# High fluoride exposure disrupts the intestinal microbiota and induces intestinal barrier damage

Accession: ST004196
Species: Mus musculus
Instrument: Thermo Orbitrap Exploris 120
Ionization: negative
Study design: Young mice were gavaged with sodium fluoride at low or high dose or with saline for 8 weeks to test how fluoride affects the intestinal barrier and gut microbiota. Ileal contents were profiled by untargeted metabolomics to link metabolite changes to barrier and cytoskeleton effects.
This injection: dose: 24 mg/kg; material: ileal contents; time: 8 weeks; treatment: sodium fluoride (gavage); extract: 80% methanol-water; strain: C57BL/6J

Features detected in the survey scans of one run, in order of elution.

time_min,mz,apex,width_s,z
7.48,434.7133,9.1e5,4,1
7.48,306.7490,9.0e5,3,1
7.48,253.7933,6.6e5,3,-
7.48,433.7052,5.8e5,4,-
7.48,317.6399,5.5e5,9,-
7.48,287.7752,5.2e5,3,-
7.49,261.8504,3.0e6,6,-
7.49,246.8633,1.7e6,6,-
7.49,305.1240,1.4e6,12,-
7.49,280.8243,1.3e6,5,-
7.49,235.8273,5.8e5,4,1
7.49,347.6395,5.3e5,11,-
7.49,197.8075,1.4e6,2,-
7.49,195.8105,1.3e6,2,-
7.49,165.8941,7.1e5,8,-
7.49,199.8045,7.0e5,2,-
7.49,153.8682,5.4e5,5,-
7.50,163.8970,2.1e6,7,-
7.50,119.9073,1.3e6,8,-
7.50,407.7802,7.2e5,7,-
7.50,362.7828,6.8e5,7,-
7.50,294.6008,5.1e5,4,2
7.51,287.6111,1.3e6,5,2
7.52,295.6086,1.9e6,6,2
7.53,188.9327,6.2e5,15,-
7.54,228.0094,8.9e5,3,2
7.54,694.1647,6.2e5,6,1
7.54,199.9963,3.3e6,4,2
7.54,207.9938,2.1e6,5,2
7.54,594.2404,1.8e6,6,1
7.54,102.9485,8.4e5,16,-
7.55,336.8580,3.5e6,13,-
7.55,297.6151,1.9e6,7,2
7.55,482.7883,6.1e5,8,-
7.55,656.7135,5.5e5,8,1
7.55,240.5903,1.4e6,8,2
7.55,511.7915,7.1e5,9,-
7.57,180.8993,8.9e5,20,-
7.59,326.8292,6.6e5,13,-
7.59,453.7855,6.3e5,16,-
7.59,75.0086,1.1e6,16,-
7.60,132.8676,6.2e5,7,-
7.61,206.9723,6.2e5,15,-
7.70,75.0086,1.1e6,2,-
7.73,75.0086,1.2e6,2,-
7.76,75.0086,1.1e6,1,-
7.81,75.0086,1.2e6,6,-
7.84,89.0242,2.4e6,23,-
7.93,75.0086,1.3e6,4,-
7.95,89.0242,2.5e6,7,-
